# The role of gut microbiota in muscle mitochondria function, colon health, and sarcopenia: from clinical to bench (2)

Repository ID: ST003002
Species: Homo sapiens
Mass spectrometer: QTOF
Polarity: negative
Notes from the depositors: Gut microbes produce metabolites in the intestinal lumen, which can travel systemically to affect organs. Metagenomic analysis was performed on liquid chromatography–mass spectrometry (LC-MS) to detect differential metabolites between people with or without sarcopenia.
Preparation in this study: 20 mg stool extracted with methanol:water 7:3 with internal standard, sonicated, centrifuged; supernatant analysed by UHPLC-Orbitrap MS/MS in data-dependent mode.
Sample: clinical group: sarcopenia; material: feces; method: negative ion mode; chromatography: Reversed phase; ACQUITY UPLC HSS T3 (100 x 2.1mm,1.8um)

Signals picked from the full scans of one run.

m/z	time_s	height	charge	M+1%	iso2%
192.958	515	5.0e2	-	-	-
212.910	516	2.5e2	-	-	-
201.025	516	6.6e2	-	-	-
160.935	516	4.9e2	-	-	-
225.926	517	1.2e3	-	-	-
159.939	517	3.4e2	-	-	-
143.991	517	3.0e2	-	-	-
479.245	517	5.9e2	-	-	-
218.876	518	7.2e2	-	-	-
415.279	518	4.9e2	-	-	-
216.880	518	9.9e2	-	-	-
198.907	518	4.1e2	-	-	-
101.925	519	3.1e2	-	-	-
114.949	519	2.8e2	-	-	-
768.861	520	3.7e2	-	-	-
537.254	521	1.2e3	1	29	-
534.279	521	4.5e2	-	-	-
550.244	521	2.6e2	-	-	-
255.232	522	1.2e3	-	-	-
510.235	522	5.4e2	-	-	-
199.902	522	6.2e2	-	-	-
770.860	523	3.4e2	-	-	-
455.246	525	6.2e2	-	-	-
172.884	525	4.7e2	-	-	-
243.844	526	3.3e2	-	-	-
497.293	526	9.5e2	1	40	-
548.206	526	4.9e2	-	-	-
271.227	527	1.2e3	-	-	-
554.344	527	9.7e2	1	28	-
557.318	527	6.1e2	-	-	-
530.298	527	4.4e2	-	-	-
311.222	527	3.4e2	-	-	-
983.988	527	3.2e2	-	-	-
612.259	527	3.2e2	-	-	-
481.262	528	7.7e2	1	38	-
247.892	528	3.9e2	-	-	-
114.949	528	2.7e2	-	-	-
467.245	529	6.3e2	-	-	-
500.913	529	3.2e2	-	-	-
255.196	530	5.3e2	-	-	-
159.939	530	4.5e2	-	-	-
197.190	531	4.3e2	-	-	-
178.834	532	2.9e2	-	-	-
194.989	532	3.6e2	-	-	-
211.946	533	7.9e2	-	-	-
204.970	533	2.9e2	-	-	-
295.227	534	6.5e2	-	-	-
226.978	534	2.9e2	-	-	-
210.949	536	6.6e2	-	-	-
143.991	536	3.9e2	-	-	-
185.154	538	1.3e3	-	-	-
355.263	538	5.6e2	-	-	-
578.217	538	4.3e2	-	-	-
281.247	538	3.1e2	-	-	-
138.019	540	3.6e2	-	-	-
200.173	540	2.9e2	-	-	-
243.196	541	7.4e2	-	-	-
536.207	541	1.2e3	1	34	-
521.259	541	8.4e2	-	-	-
500.913	541	2.8e2	-	-	-
204.970	542	3.6e2	-	-	-
194.989	542	2.8e2	-	-	-
583.334	544	8.2e2	-	-	-
201.802	544	2.9e2	-	-	-
580.359	544	1.2e3	1	31	-
466.292	544	6.6e2	-	-	-
638.274	544	5.5e2	-	-	-
556.316	544	4.6e2	-	-	-
429.296	545	6.1e2	-	-	-
198.907	546	2.9e2	-	-	-
102.924	546	2.7e2	-	-	-
345.243	548	7.4e2	-	-	-
375.288	548	5.8e2	-	-	-
293.211	549	2.8e2	-	-	-
201.801	549	3.1e2	-	-	-
170.887	551	3.3e2	-	-	-
204.970	552	4.2e2	-	-	-
429.296	552	3.2e2	-	-	-
163.076	554	1.0e3	-	-	-
382.222	554	6.5e2	-	-	-
379.247	554	6.3e2	-	-	-
319.227	554	4.8e2	-	-	-
539.339	554	3.5e2	-	-	-
138.019	554	3.0e2	-	-	-
466.293	554	7.7e2	-	-	-
355.202	554	6.9e2	-	-	-
114.949	554	3.7e2	-	-	-
471.277	556	3.3e2	-	-	-
321.219	556	1.2e3	-	-	-
460.267	556	9.7e2	-	-	-
457.292	556	6.8e2	-	-	-
661.538	556	5.6e2	-	-	-
433.247	556	5.5e2	-	-	-
773.565	556	4.8e2	-	-	-
226.977	556	3.9e2	-	-	-
435.310	557	6.8e2	-	-	-
475.212	557	3.5e2	-	-	-
983.989	557	3.5e2	-	-	-
285.242	559	4.4e2	-	-	-
143.990	559	3.5e2	-	-	-
194.989	560	3.7e2	-	-	-
197.906	560	6.5e2	-	-	-
544.313	560	5.2e2	-	-	-
571.334	561	1.1e3	1	32	-
626.274	561	5.5e2	-	-	-
465.302	561	2.2e2	-	-	-
568.360	561	1.3e3	-	-	-
201.025	562	3.9e2	-	-	-
138.019	562	3.3e2	-	-	-
562.222	563	7.3e2	-	-	-
547.274	563	3.6e2	-	-	-
82.954	564	4.1e2	-	-	-
213.186	565	1.3e3	-	-	-
245.894	566	1.1e3	-	-	-
199.902	566	3.0e2	-	-	-
351.253	567	5.8e2	-	-	-
257.211	569	7.3e2	-	-	-
256.845	569	3.6e2	-	-	-
297.243	569	3.3e2	-	-	-
211.946	570	3.0e2	-	-	-
199.850	571	2.9e2	-	-	-
211.170	571	3.3e2	-	-	-
253.794	572	3.4e2	-	-	-
194.989	574	3.8e2	-	-	-
271.227	575	8.8e2	-	-	-
119.947	575	4.3e2	-	-	-
983.988	575	2.8e2	-	-	-
283.227	576	7.6e2	-	-	-
450.298	576	7.3e2	-	-	-
101.002	577	5.0e2	-	-	-
331.188	578	1.1e3	-	-	-
334.163	578	6.7e2	-	-	-
295.227	578	5.8e2	-	-	-
281.247	578	5.9e2	-	-	-
256.846	578	3.4e2	-	-	-
557.272	579	3.0e2	-	-	-
227.201	580	5.4e2	-	-	-
201.906	581	7.0e2	-	-	-
295.264	581	3.6e2	-	-	-
236.816	582	3.3e2	-	-	-
983.989	583	3.0e2	-	-	-
97.931	584	6.4e2	-	-	-
101.925	584	4.2e2	-	-	-
433.247	584	7.9e2	-	-	-
555.298	584	6.6e2	-	-	-
162.914	584	4.6e2	-	-	-
973.416	585	7.2e2	1	78	37
403.280	585	8.0e2	-	-	-
515.206	586	5.7e2	-	-	-
212.910	586	5.4e2	-	-	-
560.191	586	8.1e2	-	-	-
457.292	587	4.8e2	-	-	-
980.011	588	4.8e2	-	-	-
295.263	588	4.3e2	-	-	-
213.186	588	3.5e2	-	-	-
235.820	588	2.8e2	-	-	-
323.235	589	1.2e3	-	-	-
59.015	589	5.1e2	-	-	-
325.232	589	5.3e2	-	-	-
435.232	590	4.8e2	-	-	-
439.174	590	4.4e2	-	-	-
399.183	591	6.1e2	-	-	-
138.890	591	4.7e2	-	-	-
357.216	591	9.2e2	-	-	-
621.505	591	8.9e2	1	33	-
197.962	591	6.2e2	-	-	-
381.261	592	1.1e3	1	28	-
114.990	592	3.5e2	-	-	-
103.977	593	8.8e2	-	-	-
225.185	593	7.2e2	-	-	-
253.793	593	4.5e2	-	-	-
101.002	593	3.2e2	-	-	-
141.017	593	4.2e2	-	-	-
59.015	594	4.5e2	-	-	-
119.947	594	3.2e2	-	-	-
433.294	595	7.8e2	-	-	-
431.232	595	3.7e2	-	-	-
135.871	595	3.2e2	-	-	-
473.198	596	1.0e3	1	48	-
458.250	596	8.5e2	-	-	-
455.276	596	6.2e2	-	-	-
256.845	597	3.6e2	-	-	-
235.820	597	2.9e2	-	-	-
541.317	599	2.5e2	-	-	-
227.201	599	6.9e2	-	-	-
141.016	599	3.9e2	-	-	-
786.838	599	2.8e2	-	-	-
119.947	600	2.8e2	-	-	-
101.002	601	3.1e2	-	-	-
983.989	602	3.3e2	-	-	-
225.185	602	6.8e2	-	-	-
379.245	605	1.1e3	-	-	-
595.491	605	4.6e2	-	-	-
355.201	605	6.4e2	-	-	-
382.220	606	1.3e3	-	-	-
101.925	606	3.3e2	-	-	-
114.989	607	3.1e2	-	-	-
980.013	609	3.2e2	-	-	-
119.947	609	2.6e2	-	-	-
307.204	609	6.0e2	-	-	-
